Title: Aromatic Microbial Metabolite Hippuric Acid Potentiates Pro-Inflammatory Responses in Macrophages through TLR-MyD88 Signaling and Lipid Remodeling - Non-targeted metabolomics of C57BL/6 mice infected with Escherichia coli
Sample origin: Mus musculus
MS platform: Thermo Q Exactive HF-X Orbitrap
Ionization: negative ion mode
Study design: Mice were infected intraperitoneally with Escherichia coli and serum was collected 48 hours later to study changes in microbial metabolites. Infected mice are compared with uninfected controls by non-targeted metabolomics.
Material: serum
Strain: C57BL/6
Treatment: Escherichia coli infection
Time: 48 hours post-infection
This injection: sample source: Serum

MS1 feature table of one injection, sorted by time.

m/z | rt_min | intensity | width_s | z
377.1972 | 1.88 | 1.9e6 | 12 | 1
419.2573 | 1.88 | 1.7e6 | 12 | 1
96.9601 | 1.88 | 1.5e6 | 10 | -
578.3109 | 1.88 | 1.3e6 | 12 | 1
540.3312 | 1.88 | 1.2e6 | 11 | 1
332.1271 | 1.88 | 9.3e5 | 8 | -
603.3145 | 1.88 | 6.4e5 | 11 | -
236.0929 | 1.88 | 6.2e5 | 7 | -
102.3102 | 1.88 | 6.0e5 | 13 | -
102.3112 | 1.88 | 5.4e5 | 12 | -
248.0964 | 1.88 | 4.9e5 | 11 | -
145.0829 | 1.88 | 4.9e5 | 16 | -
504.3101 | 1.88 | 4.7e5 | 15 | -
538.3158 | 1.88 | 4.3e5 | 10 | -
928.5715 | 1.88 | 4.3e5 | 6 | -
904.5709 | 1.88 | 3.9e5 | 7 | -
568.3275 | 1.88 | 3.9e5 | 6 | -
181.0272 | 1.88 | 3.7e5 | 15 | -
491.2977 | 1.88 | 3.7e5 | 15 | -
134.0843 | 1.88 | 3.5e5 | 7 | -
217.1082 | 1.88 | 3.5e5 | 18 | -
98.9668 | 1.88 | 3.3e5 | 17 | -
108.3104 | 1.88 | 3.2e5 | 15 | -
520.3312 | 1.88 | 3.1e5 | 17 | -
167.0115 | 1.88 | 2.6e5 | 6 | -
462.2628 | 1.88 | 2.6e5 | 8 | -
269.1759 | 1.88 | 2.3e5 | 6 | -
460.2600 | 1.90 | 4.1e6 | 15 | -
407.2208 | 1.90 | 2.2e6 | 10 | 1
130.0872 | 1.90 | 1.7e6 | 7 | -
165.0557 | 1.90 | 1.3e6 | 7 | -
431.2202 | 1.90 | 8.5e5 | 11 | -
525.2710 | 1.90 | 8.1e5 | 7 | -
820.5705 | 1.90 | 7.6e5 | 12 | -
564.3311 | 1.90 | 6.7e5 | 11 | -
151.0400 | 1.90 | 6.3e5 | 11 | -
255.2268 | 1.90 | 5.7e5 | 11 | -
313.1196 | 1.90 | 5.5e5 | 23 | -
381.2047 | 1.90 | 4.7e5 | 6 | -
137.0008 | 1.90 | 4.5e5 | 16 | -
521.2399 | 1.90 | 3.9e5 | 7 | -
542.3121 | 1.90 | 3.8e5 | 11 | -
267.1240 | 1.90 | 3.4e5 | 18 | -
395.2205 | 1.90 | 3.1e5 | 10 | -
503.3010 | 1.90 | 3.1e5 | 16 | -
163.0166 | 1.90 | 3.0e5 | 9 | -
233.1032 | 1.90 | 2.5e5 | 10 | -
139.3353 | 1.90 | 2.4e5 | 8 | -
148.0696 | 1.90 | 2.2e5 | 8 | -
123.5828 | 1.90 | 2.1e5 | 6 | -
135.0451 | 1.92 | 1.6e6 | 7 | -
183.0333 | 1.92 | 1.4e6 | 8 | -
415.1978 | 1.92 | 1.2e6 | 9 | 1
216.1242 | 1.92 | 1.1e6 | 8 | -
136.0403 | 1.92 | 4.6e5 | 16 | -
509.2397 | 1.92 | 4.5e5 | 6 | -
250.1086 | 1.92 | 4.5e5 | 8 | -
542.3470 | 1.92 | 3.4e5 | 7 | -
259.1187 | 1.92 | 2.9e5 | 20 | -
257.1761 | 1.94 | 3.0e6 | 6 | 1
533.0213 | 1.94 | 1.5e6 | 8 | 1
85.0659 | 1.94 | 1.3e6 | 4 | -
347.2229 | 1.94 | 8.5e5 | 8 | -
154.0873 | 1.94 | 7.2e5 | 17 | -
528.2949 | 1.94 | 5.8e5 | 8 | -
238.1280 | 1.94 | 5.6e5 | 15 | -
144.0455 | 1.94 | 4.4e5 | 6 | -
171.0663 | 1.94 | 4.1e5 | 19 | -
127.0762 | 1.94 | 3.4e5 | 28 | -
158.0823 | 1.96 | 4.1e6 | 6 | -
407.2806 | 1.96 | 3.7e6 | 6 | 1
255.1605 | 1.96 | 2.5e6 | 3 | -
393.2650 | 1.96 | 1.7e6 | 3 | -
379.2128 | 1.96 | 1.1e6 | 7 | -
537.2348 | 1.96 | 1.0e6 | 4 | -
190.1449 | 1.96 | 9.6e5 | 6 | -
178.0332 | 1.96 | 9.2e5 | 6 | -
159.0662 | 1.96 | 9.2e5 | 4 | -
180.0303 | 1.96 | 7.4e5 | 3 | -
143.0713 | 1.96 | 6.5e5 | 8 | -
127.0401 | 1.96 | 5.9e5 | 4 | -
215.0927 | 1.96 | 5.3e5 | 26 | -
381.2285 | 1.96 | 4.9e5 | 4 | -
97.0659 | 1.96 | 4.7e5 | 4 | -
201.0770 | 1.96 | 4.3e5 | 16 | -
255.1425 | 1.96 | 4.1e5 | 4 | -
157.0506 | 1.96 | 3.9e5 | 11 | -
245.1032 | 1.96 | 3.6e5 | 12 | -
364.2215 | 1.96 | 2.9e5 | 10 | -
129.0193 | 1.96 | 2.5e5 | 3 | -
238.1088 | 1.96 | 2.2e5 | 10 | -
85.0295 | 1.98 | 2.7e6 | 4 | -
188.0929 | 1.98 | 1.8e6 | 8 | -
140.0814 | 1.98 | 1.8e6 | 4 | -
144.0666 | 1.98 | 1.8e6 | 3 | -
183.0679 | 1.98 | 1.5e6 | 3 | -
201.1134 | 1.98 | 1.5e6 | 4 | -
169.0982 | 1.98 | 1.4e6 | 28 | -
89.0244 | 1.98 | 1.2e6 | 83 | -
253.1447 | 1.98 | 1.0e6 | 4 | -
103.0401 | 1.98 | 9.9e5 | 3 | -
178.0510 | 1.98 | 9.2e5 | 3 | -
179.0115 | 1.98 | 5.9e5 | 17 | -
176.0387 | 1.98 | 5.5e5 | 3 | -
142.0509 | 1.98 | 5.2e5 | 3 | -
133.0506 | 1.98 | 4.6e5 | 3 | -
143.0349 | 1.98 | 4.4e5 | 18 | -
187.0613 | 1.98 | 2.5e5 | 4 | -
73.0295 | 2.00 | 2.4e6 | 8 | -
244.1191 | 2.00 | 6.2e5 | 8 | -
161.0455 | 2.00 | 2.2e5 | 17 | -
174.9567 | 2.01 | 6.8e5 | 7 | -
189.0769 | 2.01 | 2.6e5 | 7 | -
102.0560 | 2.03 | 7.5e5 | 18 | -
128.0352 | 2.03 | 5.3e5 | 15 | -
147.0299 | 2.03 | 3.7e5 | 8 | -
123.9020 | 2.03 | 3.4e5 | 12 | -
123.0216 | 2.03 | 2.8e5 | 7 | -
100.9855 | 2.03 | 2.6e5 | 30 | -
140.0716 | 2.03 | 2.6e5 | 11 | -
170.1016 | 2.03 | 2.5e5 | 6 | -
113.0243 | 2.03 | 2.3e5 | 21 | -
170.9969 | 2.05 | 6.0e5 | 15 | -
154.0370 | 2.05 | 4.2e5 | 21 | -
124.0403 | 2.05 | 2.5e5 | 11 | -
242.1036 | 2.05 | 2.4e5 | 9 | -
137.9866 | 2.07 | 3.1e5 | 12 | -
279.2418 | 2.16 | 2.5e5 | 8 | -
84.0091 | 2.20 | 2.3e6 | 44 | -
233.1548 | 2.24 | 4.5e5 | 114 | -
285.2711 | 2.24 | 2.1e5 | 12 | -
105.0556 | 2.29 | 2.9e5 | 40 | -
492.2495 | 2.31 | 2.1e5 | 10 | -
279.2418 | 2.33 | 3.9e5 | 12 | -
103.9989 | 2.33 | 2.8e5 | 45 | -
246.9052 | 2.33 | 2.2e5 | 19 | -
75.0140 | 2.37 | 1.7e6 | 7 | -
74.9988 | 2.37 | 4.6e5 | 13 | -
465.3045 | 2.37 | 2.5e5 | 20 | -
154.0370 | 2.39 | 2.3e5 | 21 | -
281.2411 | 2.41 | 1.4e6 | 17 | -
550.3160 | 2.43 | 2.2e5 | 21 | -
91.0220 | 2.44 | 3.8e6 | 21 | -
249.1862 | 2.44 | 4.2e5 | 30 | -
295.2642 | 2.44 | 2.8e5 | 34 | -
293.2124 | 2.44 | 2.8e5 | 26 | -
270.2522 | 2.44 | 2.2e5 | 15 | -
271.2281 | 2.46 | 5.9e5 | 37 | -
255.2268 | 2.46 | 5.2e5 | 21 | -
108.9962 | 2.46 | 4.9e5 | 31 | -
279.2419 | 2.46 | 4.9e5 | 18 | -
255.2409 | 2.46 | 3.6e5 | 20 | -
868.5668 | 2.46 | 2.7e5 | 11 | -
239.2018 | 2.46 | 2.6e5 | 28 | -
265.2173 | 2.46 | 2.2e5 | 11 | -
135.0815 | 2.46 | 2.2e5 | 24 | -
885.5510 | 2.46 | 2.1e5 | 35 | -
139.0229 | 2.48 | 2.7e5 | 34 | -
534.0242 | 2.48 | 2.1e5 | 13 | -
91.0221 | 2.50 | 4.0e6 | 9 | -
126.0608 | 2.50 | 3.3e6 | 12 | -
347.7120 | 2.50 | 3.0e5 | 13 | -
137.0227 | 2.50 | 2.5e5 | 48 | -
264.1606 | 2.50 | 2.4e5 | 30 | -
279.2244 | 2.52 | 7.0e5 | 21 | -
129.0193 | 2.52 | 4.0e5 | 8 | -
74.9969 | 2.52 | 3.9e5 | 34 | -
281.2606 | 2.52 | 3.0e5 | 9 | -
329.2398 | 2.54 | 5.0e5 | 20 | -
75.0207 | 2.54 | 3.8e5 | 15 | -
347.2231 | 2.54 | 3.2e5 | 27 | -
313.2388 | 2.54 | 3.1e5 | 20 | -
317.1610 | 2.54 | 2.4e5 | 18 | -
335.2232 | 2.54 | 2.3e5 | 15 | -
320.2313 | 2.56 | 9.6e5 | 31 | -
302.2208 | 2.56 | 4.3e5 | 32 | -
215.1653 | 2.56 | 3.2e5 | 20 | -
173.0455 | 2.56 | 2.5e5 | 17 | -
242.2209 | 2.56 | 2.5e5 | 31 | -
225.1861 | 2.57 | 2.2e6 | 34 | -
281.2414 | 2.57 | 1.7e6 | 17 | -
75.0139 | 2.57 | 1.3e6 | 10 | -
251.2018 | 2.57 | 1.1e6 | 32 | 1
307.2645 | 2.57 | 9.7e5 | 26 | 1
242.1846 | 2.57 | 4.4e5 | 8 | -
173.1013 | 2.57 | 4.1e5 | 25 | -
285.2712 | 2.57 | 3.0e5 | 13 | -
299.2591 | 2.57 | 2.6e5 | 28 | -
512.2691 | 2.57 | 2.1e5 | 20 | -
223.1705 | 2.59 | 7.1e5 | 28 | -
213.1497 | 2.59 | 6.3e5 | 26 | -
185.1183 | 2.59 | 3.4e5 | 37 | -
268.2364 | 2.59 | 2.4e5 | 30 | -
240.1690 | 2.59 | 2.1e5 | 11 | -
103.0400 | 2.61 | 3.1e6 | 18 | -
241.2174 | 2.61 | 1.2e6 | 39 | -
281.2579 | 2.61 | 6.8e5 | 25 | -
306.2521 | 2.61 | 3.3e5 | 34 | -
203.1114 | 2.61 | 3.0e5 | 13 | -
291.1967 | 2.61 | 2.8e5 | 16 | -
